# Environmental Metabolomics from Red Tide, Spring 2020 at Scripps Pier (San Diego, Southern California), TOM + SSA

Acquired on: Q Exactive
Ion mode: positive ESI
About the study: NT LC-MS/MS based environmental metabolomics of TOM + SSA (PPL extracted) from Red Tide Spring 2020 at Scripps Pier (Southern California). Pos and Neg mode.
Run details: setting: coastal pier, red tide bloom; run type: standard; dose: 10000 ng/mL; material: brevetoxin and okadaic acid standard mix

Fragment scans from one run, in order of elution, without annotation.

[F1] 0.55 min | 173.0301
[150.0142,100.0]
[149.9601,2.9]
[149.9404,13.0]
[132.0037,36.5]
[131.9298,6.9]
[127.0756,1.7]
[122.0195,65.6]
[109.1015,1.1]
[109.0653,1.1]
[104.0090,3.1]
[100.1125,1.1]
[99.0037,12.4]
[97.0080,2.8]
[95.0495,1.1]
[90.9038,5.3]
[80.9934,1.4]
[78.9977,1.1]

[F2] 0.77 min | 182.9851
[168.0894,9.1]
[165.0911,2.5]
[160.0134,1.7]
[159.9692,16.1]
[155.0824,1.4]
[153.0658,1.3]
[147.0806,1.3]
[141.9587,19.9]
[140.0585,1.0]
[138.0547,2.3]
[137.0960,2.5]
[137.0598,1.1]
[131.9743,30.2]
[128.0196,1.1]
[123.0806,4.4]
[123.0423,1.9]
[119.0859,1.5]
[113.9640,100.0]
[109.1015,1.5]
[109.0652,1.5]
[108.9584,1.2]
[97.9694,1.3]
[95.0860,2.7]
[95.0495,1.1]
[90.9482,8.1]
[81.0704,1.5]

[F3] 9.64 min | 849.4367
[849.4368,46.4]
[571.3248,4.6]
[301.1022,100.0]
[283.0893,2.5]
[272.8003,2.5]
[255.0965,2.3]
[245.0373,2.5]
[175.0342,12.9]
[132.9875,2.9]
[129.0069,2.2]
[86.0972,2.6]

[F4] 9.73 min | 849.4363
[849.4376,52.0]
[845.3826,1.6]
[659.3183,1.5]
[571.3264,5.7]
[518.3593,1.4]
[301.1022,100.0]
[283.0922,1.6]
[255.0975,3.3]
[253.0291,1.6]
[245.0397,3.3]
[236.8016,1.6]
[200.0426,1.6]
[175.0344,14.0]
[163.0269,1.3]
[159.0396,1.9]
[132.9875,4.8]
[121.0536,1.3]
[87.1172,1.2]

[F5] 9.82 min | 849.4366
[849.4377,43.6]
[791.2845,1.5]
[683.3040,1.5]
[502.1538,1.6]
[301.1023,100.0]
[255.0962,1.7]
[245.0413,2.7]
[200.0424,1.7]
[197.0559,1.8]
[175.0341,14.4]
[159.0399,1.7]
[158.9323,1.2]
[132.9879,4.1]
[103.0137,1.7]

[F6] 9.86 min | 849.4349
[849.4370,44.1]
[301.1022,100.0]
[283.0914,1.3]
[255.0970,2.7]
[245.0392,3.1]
[200.0415,1.4]
[175.0342,13.2]
[159.0388,1.2]
[132.9873,3.1]
[103.0129,1.1]

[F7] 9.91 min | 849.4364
[849.4370,44.7]
[301.1022,100.0]
[283.0919,1.2]
[255.0967,2.9]
[245.0399,3.1]
[200.0412,1.1]
[175.0342,14.6]
[159.0398,1.6]
[132.9874,3.6]

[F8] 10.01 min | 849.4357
[849.4374,45.6]
[301.1022,100.0]
[283.0918,1.5]
[255.0976,1.9]
[245.0401,1.9]
[200.0426,1.5]
[197.0556,1.2]
[175.0341,15.6]
[159.0393,1.8]
[132.9877,3.3]
[103.0134,1.5]

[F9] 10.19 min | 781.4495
[781.4496,100.0]
[723.4057,4.1]
[571.3242,19.9]
[541.2784,0.8]
[443.2417,1.1]
[331.1518,0.5]
[233.1149,10.2]
[185.0771,0.5]
[184.0732,6.9]
[175.0730,2.2]
[104.1077,0.6]
[86.0971,1.0]

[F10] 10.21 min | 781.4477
[781.4493,100.0]
[723.4040,4.5]
[571.3239,17.8]
[443.2421,1.0]
[389.9044,0.5]
[326.9182,0.5]
[237.0588,0.5]
[233.1150,8.1]
[185.0771,1.2]
[184.0733,10.8]
[175.0736,2.1]
[125.0000,0.6]
[108.8437,0.6]
[86.0971,1.9]

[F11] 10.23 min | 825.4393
[249.1118,49.2]
[205.1220,36.4]
[179.1066,43.9]
[177.1274,35.3]
[163.1115,47.8]
[161.0961,59.1]
[159.1168,38.9]
[153.0911,43.2]
[149.0963,67.2]
[147.0804,43.6]
[145.1012,36.5]
[135.0805,95.8]
[133.1013,57.0]
[125.0598,53.6]
[123.0805,49.1]
[121.0650,66.0]
[119.0856,36.5]
[111.0443,40.2]
[109.0651,98.2]
[107.0859,52.2]
[105.0703,44.9]
[97.0652,53.4]
[95.0859,38.9]
[95.0497,92.3]
[93.0704,100.0]
[83.0497,47.6]
[81.0705,56.9]
[81.0342,53.1]

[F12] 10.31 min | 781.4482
[781.4490,100.0]
[723.4104,5.4]
[678.0270,2.3]
[571.3240,16.4]
[249.9521,1.9]
[233.1157,8.2]
[185.0774,6.0]
[184.0734,56.3]
[124.9999,3.0]
[104.1074,2.7]
[86.0972,7.4]

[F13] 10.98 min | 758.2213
[596.1976,1.5]
[503.1088,7.2]
[429.0895,11.2]
[418.9948,2.3]
[415.0363,12.1]
[359.0285,34.1]
[355.0696,13.7]
[344.9759,16.8]
[342.9969,3.2]
[341.0175,4.3]
[324.9872,4.4]
[299.0619,100.0]
[285.0095,9.9]
[283.0311,5.6]
[281.0511,15.0]
[268.9782,2.0]
[266.9994,2.2]
[239.0950,23.3]
[227.0222,4.0]
[225.0430,15.9]
[221.0845,9.4]
[184.0733,16.8]
[167.0556,29.5]
[163.0801,2.4]
[162.0761,8.6]
[149.0448,19.8]
[91.0580,32.4]
[86.0971,2.0]

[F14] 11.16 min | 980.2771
[852.1934,4.1]
[647.0438,4.0]
[541.5457,3.7]
[429.0894,25.1]
[418.9966,4.2]
[415.0365,15.1]
[408.8667,3.1]
[386.9550,3.3]
[373.0801,5.8]
[359.0286,49.1]
[355.0696,38.0]
[344.9773,13.4]
[342.9968,4.3]
[341.0196,8.4]
[324.9858,4.8]
[299.0617,100.0]
[285.0104,18.8]
[283.0309,6.9]
[281.0515,17.5]
[268.9776,5.3]
[239.0945,56.0]
[227.0226,7.6]
[225.0428,36.2]
[221.0844,26.6]
[219.0699,3.3]
[167.0554,36.5]
[149.0453,24.4]
[91.0579,54.4]

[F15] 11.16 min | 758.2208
[503.1059,6.4]
[429.0884,11.8]
[418.9978,1.7]
[415.0361,14.2]
[359.0286,37.8]
[355.0701,14.5]
[344.9761,16.7]
[342.9985,3.5]
[341.0177,5.1]
[324.9870,3.3]
[303.0210,2.3]
[299.0617,100.0]
[285.0092,11.1]
[283.0305,5.3]
[281.0511,14.6]
[268.9793,2.0]
[239.0949,24.3]
[227.0217,4.4]
[225.0429,17.4]
[223.0645,1.8]
[221.0845,12.1]
[184.0743,2.6]
[167.0555,31.3]
[162.0770,2.7]
[149.0448,21.4]
[114.0740,2.3]
[91.0579,31.5]
[75.0269,1.7]

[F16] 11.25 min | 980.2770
[674.2453,2.8]
[503.1073,4.9]
[429.0897,25.7]
[418.9950,3.9]
[415.0365,14.6]
[373.0793,4.7]
[359.0286,50.9]
[355.0702,35.8]
[344.9771,13.1]
[342.9977,6.3]
[341.0193,3.2]
[299.0616,100.0]
[295.1046,2.9]
[285.0091,19.6]
[283.0312,4.4]
[281.0501,11.3]
[268.9801,5.5]
[239.1167,3.6]
[239.0949,49.5]
[227.0211,5.0]
[225.0430,34.4]
[221.0845,22.4]
[197.1934,2.7]
[167.0553,32.5]
[149.0450,28.1]
[93.0372,4.1]
[91.0579,47.6]
[75.0265,2.9]

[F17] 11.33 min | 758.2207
[503.1050,6.3]
[429.0879,11.0]
[418.9958,1.3]
[415.0374,12.8]
[373.0804,1.3]
[359.0285,36.6]
[355.0704,11.7]
[345.0159,1.2]
[344.9765,16.2]
[342.9996,4.1]
[341.0175,4.2]
[324.9866,2.7]
[299.0618,100.0]
[295.1017,1.6]
[285.0095,8.7]
[283.0308,5.6]
[281.0509,16.7]
[268.9786,2.3]
[239.0949,23.6]
[227.0224,4.3]
[225.0429,20.0]
[223.0639,1.2]
[221.0844,11.3]
[167.0555,28.6]
[162.0762,2.7]
[149.0449,22.5]
[114.0735,1.7]
[91.0579,32.3]

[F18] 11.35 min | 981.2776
[430.0897,14.0]
[429.0905,18.2]
[415.0368,10.4]
[360.0283,32.0]
[359.0286,55.8]
[356.0714,14.3]
[355.0703,36.3]
[345.9779,7.2]
[344.9758,16.7]
[342.9970,8.0]
[342.0148,6.5]
[341.0189,7.5]
[300.0626,52.6]
[299.0614,100.0]
[286.0099,11.1]
[285.0096,31.1]
[281.0512,21.4]
[240.0960,17.4]
[239.0947,62.2]
[227.0224,12.6]
[226.0433,7.3]
[225.0426,43.8]
[222.0843,8.4]
[221.0843,30.7]
[168.0561,7.2]
[167.0555,59.3]
[149.0450,46.6]
[91.0579,82.2]

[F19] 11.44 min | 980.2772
[917.1133,3.3]
[769.0515,3.0]
[429.0900,24.6]
[415.0368,16.2]
[397.7598,2.7]
[359.0281,51.4]
[356.1068,3.2]
[355.0700,34.5]
[344.9766,13.5]
[342.9995,2.9]
[341.0182,5.9]
[324.9849,3.1]
[315.8289,2.8]
[303.0191,3.5]
[299.0617,100.0]
[285.0097,21.4]
[283.0313,5.3]
[281.0509,11.4]
[239.0949,44.4]
[227.0229,7.0]
[225.0426,33.0]
[221.0846,20.0]
[167.0554,40.9]
[149.0448,21.2]
[93.0372,3.9]
[91.0579,46.4]
[82.0133,2.7]

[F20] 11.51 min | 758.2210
[503.1080,6.3]
[429.0884,11.1]
[418.9934,1.9]
[415.0363,14.3]
[373.0823,1.2]
[359.0284,40.2]
[355.0699,12.5]
[344.9766,14.9]
[342.9972,3.4]
[341.0175,3.7]
[324.9859,2.0]
[303.0205,1.2]
[299.0617,100.0]
[295.1036,1.9]
[285.0095,9.9]
[283.0301,5.1]
[281.0506,15.4]
[268.9789,2.2]
[267.0002,1.2]
[239.0949,24.5]
[227.0229,4.4]
[225.0428,19.0]
[223.0636,1.4]
[221.0846,10.7]
[167.0555,31.5]
[149.0449,23.4]
[114.0736,2.7]
[91.0579,31.3]

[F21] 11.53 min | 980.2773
[813.6865,3.2]
[503.1081,6.2]
[429.0893,22.4]
[418.9949,3.8]
[415.0367,9.7]
[373.0805,3.2]
[359.0284,46.0]
[355.0697,35.0]
[344.9772,15.7]
[342.9977,4.1]
[341.0193,4.4]
[324.9872,2.5]
[303.0211,3.0]
[299.0616,100.0]
[295.1050,3.2]
[285.0096,21.5]
[283.0321,5.2]
[281.0511,17.6]
[268.9779,6.3]
[239.1168,3.5]
[239.0948,47.6]
[227.0222,7.7]
[225.0430,31.4]
[221.0844,21.3]
[167.0555,33.0]
[149.0448,24.1]
[114.0739,3.4]
[91.0579,51.7]

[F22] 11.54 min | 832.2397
[577.7363,6.6]
[415.0360,11.2]
[373.0812,6.7]
[359.0290,30.9]
[355.0703,94.4]
[344.9761,18.8]
[299.0618,100.0]
[285.0097,42.9]
[281.0510,20.0]
[268.9778,8.8]
[239.0947,45.7]
[225.0435,21.2]
[221.0849,21.8]
[203.9425,5.1]
[167.0552,29.4]
[149.0452,18.5]
[148.8513,5.8]
[131.8423,6.3]
[91.0580,56.1]

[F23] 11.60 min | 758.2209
[503.1065,5.4]
[429.0893,9.1]
[418.9933,1.5]
[415.0368,13.0]
[373.0788,1.4]
[359.0284,34.1]
[355.0695,12.1]
[344.9765,18.0]
[342.9975,3.7]
[341.0175,4.7]
[324.9855,3.2]
[303.0190,1.7]
[299.0617,100.0]
[295.1036,1.4]
[285.0097,9.1]
[283.0304,7.2]
[281.0512,16.0]
[268.9786,2.8]
[239.0950,24.4]
[227.0226,4.1]
[225.0429,21.0]
[221.0847,11.1]
[167.0555,35.2]
[162.0762,1.3]
[149.0450,24.3]
[114.0736,1.4]
[93.0369,1.3]
[91.0579,36.0]

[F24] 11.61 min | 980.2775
[584.3461,2.6]
[493.8003,2.5]
[429.0877,26.7]
[418.9979,3.2]
[415.0359,14.2]
[373.0816,4.3]
[359.0287,52.1]
[355.0700,40.1]
[344.9767,15.2]
[342.9971,6.9]
[341.0192,5.7]
[299.0615,100.0]
[295.1034,4.4]
[285.0094,21.8]
[283.0295,6.4]
[281.0515,14.3]
[268.9785,3.8]
[239.1170,3.6]
[239.0949,44.9]
[234.7903,2.6]
[227.0225,6.9]
[225.0431,36.4]
[221.0844,26.0]
[167.0554,37.3]
[149.0448,29.8]
[93.0371,2.8]
[91.0580,48.5]
[78.1109,3.2]

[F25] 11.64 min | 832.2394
[506.8897,4.3]
[503.1034,5.2]
[439.3894,4.0]
[429.0879,6.5]
[418.9980,7.0]
[415.0350,7.5]
[409.2663,4.0]
[407.7754,4.5]
[373.0814,12.6]
[359.0287,18.1]
[355.0697,100.0]
[351.0451,4.0]
[344.9767,13.5]
[303.0181,6.2]
[299.0614,91.4]
[285.0096,46.9]
[281.0513,12.0]
[268.9789,10.4]
[239.0949,52.0]
[227.0228,7.8]
[225.0433,25.3]
[221.0843,17.1]
[184.0736,6.6]
[167.0558,20.8]
[149.0448,17.3]
[91.0579,61.6]

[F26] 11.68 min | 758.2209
[503.1082,6.2]
[429.0887,10.8]
[418.9973,2.3]
[415.0364,11.8]
[373.0813,1.6]
[359.0286,39.4]
[355.0703,14.5]
[344.9763,15.4]
[342.9972,3.7]
[341.0193,3.4]
[324.9870,2.0]
[303.0194,1.6]
[299.0617,100.0]
[295.1036,2.0]
[285.0092,7.2]
[283.0305,5.3]
[281.0510,16.5]
[268.9785,2.2]
[239.0949,21.6]
[227.0226,3.5]
[225.0429,18.9]
[223.0629,1.4]
[221.0847,10.8]
[167.0556,31.7]
[162.0756,1.4]
[149.0450,19.3]
[114.0736,2.2]
[91.0579,31.2]

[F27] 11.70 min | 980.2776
[917.0137,2.6]
[503.1075,6.3]
[429.0885,22.0]
[418.9955,6.4]
[415.0368,12.5]
[373.0814,4.8]
[359.0285,52.2]
[355.0701,40.1]
[344.9766,14.6]
[342.9964,5.7]
[341.0178,6.6]
[324.9861,5.2]
[303.0199,3.4]
[299.0617,100.0]
[285.0092,22.5]
[283.0302,5.9]
[281.0506,17.9]
[268.9782,6.8]
[239.0948,44.8]
[227.0228,6.7]
[225.0632,4.0]
[225.0429,40.6]
[221.0840,17.9]
[167.0556,34.8]
[149.0448,30.7]
[114.0736,3.6]
[93.0370,2.6]
[91.0579,54.2]

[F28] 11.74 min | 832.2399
[616.8752,3.4]
[517.2843,3.8]
[429.0887,8.7]
[418.9944,11.3]
[415.0370,11.6]
[386.9536,3.3]
[373.0801,12.6]
[359.0280,29.7]
[355.0699,98.7]
[344.9768,19.4]
[342.9978,5.1]
[303.0206,10.6]
[299.0617,100.0]
[293.1197,3.1]
[285.0096,48.4]
[283.0308,8.7]
[281.0515,15.1]
[268.9780,14.9]
[267.0000,3.6]
[252.8775,3.3]
[239.0949,62.6]
[227.0226,8.3]
[225.0425,32.3]
[221.0847,22.1]
[167.0555,43.4]
[149.0448,24.2]
[114.0737,4.6]
[91.0580,85.0]

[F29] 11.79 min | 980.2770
[647.3594,2.4]
[503.1091,7.1]
[429.0891,25.3]
[418.9923,3.8]
[415.0386,10.7]
[409.8399,2.4]
[373.0825,5.3]
[359.0285,53.9]
[355.0701,38.2]
[344.9752,12.1]
[342.9969,4.9]
[341.0169,4.8]
[324.9859,3.5]
[303.0212,3.3]
[299.0615,100.0]
[295.1043,3.8]
[285.0100,19.6]
[283.0307,7.2]
[281.0508,13.2]
[268.9791,5.9]
[239.0949,50.2]
[236.1923,2.7]
[227.0223,7.5]
[225.0429,36.3]
[221.0840,25.0]
[167.0555,36.9]
[149.0450,21.2]
[91.0579,50.8]

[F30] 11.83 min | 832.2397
[707.7823,2.8]
[429.0882,8.1]
[418.9960,11.3]
[415.0375,9.4]
[373.0818,15.2]
[359.0287,26.9]
[355.0697,100.0]
[344.9762,17.4]
[303.0201,6.6]
[299.0618,91.6]
[285.0098,40.4]
[283.0311,7.5]
[281.0516,13.3]
[268.9792,11.0]
[239.0951,54.6]
[227.0222,6.9]
[225.0430,23.8]
[221.0848,17.6]
[182.0919,2.4]
[167.0553,34.4]
[149.0449,24.0]
[91.0579,57.5]
